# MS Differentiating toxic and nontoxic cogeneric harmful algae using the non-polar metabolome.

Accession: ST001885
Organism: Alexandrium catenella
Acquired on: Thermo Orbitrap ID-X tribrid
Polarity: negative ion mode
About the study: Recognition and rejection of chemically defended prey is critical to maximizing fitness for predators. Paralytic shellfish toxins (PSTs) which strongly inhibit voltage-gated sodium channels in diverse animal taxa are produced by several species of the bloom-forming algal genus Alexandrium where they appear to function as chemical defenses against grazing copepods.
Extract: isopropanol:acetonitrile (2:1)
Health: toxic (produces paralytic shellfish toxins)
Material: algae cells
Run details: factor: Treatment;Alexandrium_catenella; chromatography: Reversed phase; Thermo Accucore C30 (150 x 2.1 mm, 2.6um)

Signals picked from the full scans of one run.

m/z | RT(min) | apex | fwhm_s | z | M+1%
958.513 | 4.15 | 1.1e5 | 6 | 1 | 56
218.989 | 4.15 | 1.0e5 | 19 | - | -
383.014 | 4.15 | 8.9e4 | 19 | - | -
812.509 | 4.16 | 4.2e5 | 4 | 1 | 51
817.547 | 4.16 | 1.4e5 | 6 | 1 | 68
1597.072 | 4.16 | 1.1e5 | 3 | 1 | 99
825.546 | 4.17 | 5.0e5 | 4 | 1 | 15
1600.078 | 4.17 | 2.9e5 | 3 | 1 | 110
776.532 | 4.17 | 2.5e5 | 5 | - | -
351.008 | 4.17 | 9.3e4 | 3 | - | -
936.515 | 4.18 | 3.6e5 | 4 | 1 | 61
1125.714 | 4.18 | 1.9e5 | 5 | 1 | 63
856.511 | 4.18 | 9.8e4 | 3 | - | -
839.527 | 4.18 | 9.7e4 | 4 | 1 | 57
815.509 | 4.18 | 9.1e4 | 3 | - | -
728.507 | 4.19 | 2.2e5 | 6 | 1 | 53
421.011 | 4.19 | 9.4e4 | 6 | - | -
932.647 | 4.20 | 5.5e5 | 4 | 1 | 56
861.560 | 4.20 | 2.2e5 | 6 | 1 | 58
823.499 | 4.20 | 1.0e5 | 7 | - | -
244.986 | 4.21 | 8.8e4 | 35 | - | -
852.585 | 4.21 | 8.6e4 | 4 | - | -
838.569 | 4.22 | 4.9e5 | 5 | 1 | 46
764.560 | 4.22 | 1.6e5 | 3 | 1 | 77
451.039 | 4.22 | 1.1e5 | 32 | - | -
583.414 | 4.22 | 1.1e5 | 4 | - | -
1178.831 | 4.22 | 9.8e4 | 4 | 1 | 79
515.052 | 4.22 | 8.3e4 | 17 | - | -
961.611 | 4.22 | 5.1e5 | 5 | 1 | 56
924.551 | 4.22 | 2.1e5 | 4 | 1 | 48
946.549 | 4.22 | 1.7e5 | 4 | 1 | 57
156.066 | 4.22 | 1.5e5 | 37 | - | -
813.492 | 4.22 | 1.5e5 | 9 | - | -
906.557 | 4.22 | 1.3e5 | 3 | - | -
601.029 | 4.22 | 1.1e5 | 32 | - | -
1177.766 | 4.22 | 9.5e4 | 5 | - | -
401.005 | 4.22 | 8.7e4 | 7 | - | -
800.545 | 4.23 | 5.0e5 | 4 | 1 | 52
764.568 | 4.23 | 3.1e5 | 5 | 1 | 39
908.611 | 4.23 | 1.9e5 | 4 | 1 | 65
688.477 | 4.23 | 1.6e5 | 3 | 1 | 51
734.467 | 4.23 | 1.1e5 | 4 | - | -
368.999 | 4.23 | 8.9e4 | 8 | - | -
771.527 | 4.23 | 8.3e4 | 6 | - | -
620.489 | 4.24 | 3.1e5 | 4 | 1 | 37
1231.716 | 4.24 | 1.3e5 | 4 | 1 | 79
832.616 | 4.24 | 1.2e5 | 4 | 1 | 55
1050.520 | 4.24 | 1.2e5 | 3 | 1 | 76
397.030 | 4.24 | 8.4e4 | 14 | - | -
917.544 | 4.25 | 3.2e5 | 4 | 1 | 47
758.579 | 4.25 | 1.6e5 | 4 | 1 | 60
495.454 | 4.25 | 1.2e5 | 5 | - | -
1015.529 | 4.25 | 1.2e5 | 4 | 1 | 76
711.484 | 4.25 | 1.1e5 | 8 | 1 | 46
846.610 | 4.26 | 2.2e5 | 4 | 1 | 47
674.468 | 4.26 | 1.7e5 | 4 | - | -
707.489 | 4.26 | 1.7e5 | 3 | 1 | 55
743.453 | 4.26 | 1.6e5 | 5 | 1 | 50
822.470 | 4.26 | 1.4e5 | 3 | - | -
787.514 | 4.27 | 4.4e5 | 4 | - | -
383.353 | 4.27 | 3.2e5 | 13 | 1 | 31
750.500 | 4.27 | 2.1e5 | 5 | - | -
417.017 | 4.27 | 1.0e5 | 36 | - | -
611.033 | 4.27 | 8.4e4 | 71 | - | -
911.520 | 4.28 | 2.6e5 | 5 | 1 | 51
828.621 | 4.28 | 1.9e5 | 4 | 1 | 47
789.511 | 4.28 | 1.6e5 | 4 | - | -
419.032 | 4.28 | 1.4e5 | 9 | - | -
933.517 | 4.28 | 1.3e5 | 4 | - | -
872.554 | 4.28 | 1.2e5 | 3 | - | -
1092.700 | 4.28 | 1.0e5 | 4 | 1 | 82
555.007 | 4.28 | 9.6e4 | 15 | - | -
814.532 | 4.28 | 9.4e4 | 5 | - | -
567.007 | 4.28 | 9.2e4 | 4 | - | -
821.467 | 4.29 | 2.2e5 | 6 | - | -
819.484 | 4.29 | 1.7e5 | 6 | 1 | 47
1153.971 | 4.29 | 1.4e5 | 3 | 1 | 86
194.989 | 4.29 | 1.2e5 | 15 | - | -
180.989 | 4.29 | 9.7e4 | 38 | - | -
1121.334 | 4.29 | 9.2e4 | 6 | - | -
758.488 | 4.29 | 9.0e4 | 5 | - | -
579.027 | 4.29 | 8.9e4 | 21 | - | -
1355.720 | 4.30 | 2.9e5 | 6 | 1 | 77
639.477 | 4.30 | 1.3e5 | 6 | - | -
849.514 | 4.30 | 1.3e5 | 9 | 1 | 57
1277.704 | 4.30 | 9.7e4 | 3 | 1 | 82
385.010 | 4.30 | 9.0e4 | 23 | - | -
806.543 | 4.31 | 4.3e5 | 4 | 1 | 41
922.552 | 4.31 | 2.7e5 | 4 | 1 | 54
968.541 | 4.31 | 1.5e5 | 4 | 1 | 49
874.530 | 4.31 | 1.4e5 | 4 | 1 | 39
1241.726 | 4.31 | 1.4e5 | 4 | 1 | 90
681.542 | 4.31 | 1.3e5 | 7 | - | -
1065.635 | 4.31 | 1.1e5 | 4 | 1 | 79
663.495 | 4.32 | 2.7e5 | 6 | 1 | 44
844.535 | 4.32 | 1.8e5 | 4 | - | -
769.547 | 4.33 | 1.6e5 | 6 | 1 | 67
226.995 | 4.33 | 1.3e5 | 16 | - | -
212.911 | 4.33 | 1.3e5 | 17 | - | -
305.023 | 4.33 | 9.7e4 | 16 | - | -
666.456 | 4.33 | 9.1e4 | 5 | - | -
866.600 | 4.33 | 8.7e4 | 4 | 1 | 63
401.005 | 4.33 | 8.4e4 | 4 | - | -
620.451 | 4.33 | 8.3e4 | 4 | - | -
793.468 | 4.34 | 2.1e5 | 4 | 1 | 53
767.504 | 4.34 | 1.6e5 | 5 | - | -
351.008 | 4.34 | 8.7e4 | 9 | - | -
368.998 | 4.34 | 8.5e4 | 6 | - | -
823.558 | 4.34 | 4.6e5 | 5 | 1 | 53
699.516 | 4.34 | 1.8e5 | 6 | 1 | 46
755.532 | 4.34 | 1.4e5 | 7 | - | -
756.535 | 4.34 | 1.1e5 | 7 | - | -
273.017 | 4.34 | 1.1e5 | 16 | - | -
209.004 | 4.34 | 8.5e4 | 12 | - | -
714.508 | 4.35 | 1.4e5 | 4 | 1 | 44
405.071 | 4.35 | 1.2e5 | 18 | - | -
479.091 | 4.35 | 1.1e5 | 18 | - | -
774.495 | 4.36 | 2.4e5 | 4 | 1 | 45
345.104 | 4.36 | 2.4e5 | 18 | - | -
633.485 | 4.36 | 1.9e5 | 4 | 1 | 42
483.454 | 4.36 | 1.5e5 | 4 | - | -
521.470 | 4.36 | 1.2e5 | 7 | 1 | 40
610.505 | 4.36 | 1.1e5 | 9 | - | -
551.037 | 4.36 | 1.1e5 | 4 | - | -
835.538 | 4.36 | 1.1e5 | 4 | - | -
869.500 | 4.37 | 4.7e5 | 4 | 1 | 51
749.473 | 4.37 | 3.4e5 | 4 | 1 | 56
999.534 | 4.37 | 2.6e5 | 11 | 1 | 78
248.961 | 4.37 | 2.5e5 | 4 | - | -
868.503 | 4.37 | 1.3e5 | 3 | - | -
955.520 | 4.37 | 9.1e4 | 2 | 1 | 67
299.099 | 4.38 | 4.6e5 | 17 | 1 | 15
933.539 | 4.38 | 4.5e5 | 4 | 1 | 67
916.583 | 4.38 | 3.9e5 | 4 | 1 | 58
1498.005 | 4.38 | 1.8e5 | 3 | 1 | 104
852.584 | 4.38 | 1.2e5 | 3 | - | -
849.535 | 4.38 | 1.2e5 | 4 | - | -
593.082 | 4.38 | 1.0e5 | 16 | - | -
877.512 | 4.38 | 9.7e4 | 6 | - | -
1470.013 | 4.39 | 4.7e5 | 3 | 1 | 135
564.463 | 4.39 | 2.5e5 | 4 | 1 | 49
743.532 | 4.39 | 2.2e5 | 5 | 1 | 52
725.532 | 4.39 | 1.7e5 | 4 | 1 | 50
525.454 | 4.39 | 1.5e5 | 4 | - | -
533.043 | 4.39 | 8.9e4 | 72 | - | -
719.452 | 4.40 | 2.3e5 | 4 | 1 | 48
341.145 | 4.40 | 1.3e5 | 14 | - | -
268.986 | 4.40 | 1.0e5 | 37 | - | -
293.176 | 4.41 | 3.5e5 | 8 | 1 | 23
836.581 | 4.41 | 2.9e5 | 5 | 1 | 55
876.551 | 4.41 | 2.3e5 | 6 | 1 | 50
1347.959 | 4.41 | 1.7e5 | 3 | 1 | 104
367.264 | 4.41 | 1.3e5 | 5 | - | -
1167.986 | 4.41 | 1.3e5 | 3 | 1 | 75
659.505 | 4.41 | 1.1e5 | 4 | - | -
821.534 | 4.41 | 1.1e5 | 4 | - | -
734.431 | 4.41 | 1.0e5 | 2 | - | -
784.496 | 4.41 | 9.9e4 | 3 | - | -
766.505 | 4.41 | 9.7e4 | 3 | - | -
262.995 | 4.41 | 8.6e4 | 18 | - | -
997.519 | 4.42 | 1.8e5 | 4 | - | -
1566.966 | 4.42 | 1.1e5 | 6 | - | -
356.998 | 4.42 | 1.1e5 | 6 | - | -
751.490 | 4.42 | 1.1e5 | 3 | - | -
1354.999 | 4.42 | 1.0e5 | 2 | 1 | 113
734.499 | 4.42 | 9.8e4 | 4 | - | -
815.506 | 4.43 | 4.3e5 | 7 | - | -
772.522 | 4.43 | 3.3e5 | 4 | - | -
770.480 | 4.43 | 1.8e5 | 3 | - | -
910.590 | 4.43 | 1.7e5 | 5 | 1 | 54
987.521 | 4.43 | 1.1e5 | 8 | - | -
642.491 | 4.43 | 1.1e5 | 4 | - | -
882.683 | 4.43 | 1.1e5 | 2 | - | -
616.491 | 4.43 | 9.0e4 | 6 | - | -
746.488 | 4.44 | 3.4e5 | 5 | - | -
1185.994 | 4.44 | 3.0e5 | 3 | 1 | 62
676.492 | 4.44 | 1.7e5 | 4 | - | -
883.493 | 4.44 | 1.4e5 | 5 | 1 | 54
473.005 | 4.44 | 1.3e5 | 9 | - | -
415.021 | 4.44 | 9.4e4 | 37 | - | -
633.035 | 4.44 | 8.3e4 | 38 | - | -
767.532 | 4.45 | 2.2e5 | 6 | - | -
915.545 | 4.45 | 2.2e5 | 7 | 1 | 54
636.277 | 4.45 | 2.1e5 | 3 | - | -
986.521 | 4.46 | 5.2e5 | 8 | - | -
724.402 | 4.46 | 1.5e5 | 4 | - | -
859.502 | 4.46 | 1.1e5 | 6 | 1 | 60
689.511 | 4.46 | 2.5e5 | 6 | 1 | 44
688.425 | 4.46 | 2.1e5 | 4 | - | -
909.509 | 4.46 | 1.9e5 | 6 | 1 | 57
231.932 | 4.46 | 1.5e5 | 5 | - | -
706.436 | 4.46 | 1.4e5 | 4 | - | -
731.522 | 4.46 | 1.4e5 | 7 | - | -
774.479 | 4.46 | 1.2e5 | 7 | - | -
775.482 | 4.46 | 1.0e5 | 3 | - | -
1213.984 | 4.47 | 2.3e5 | 4 | 1 | 88
728.514 | 4.47 | 1.7e5 | 3 | 1 | 36
816.509 | 4.47 | 1.7e5 | 7 | 1 | 38
1522.060 | 4.47 | 1.5e5 | 4 | 1 | 120
965.418 | 4.47 | 1.4e5 | 3 | - | -
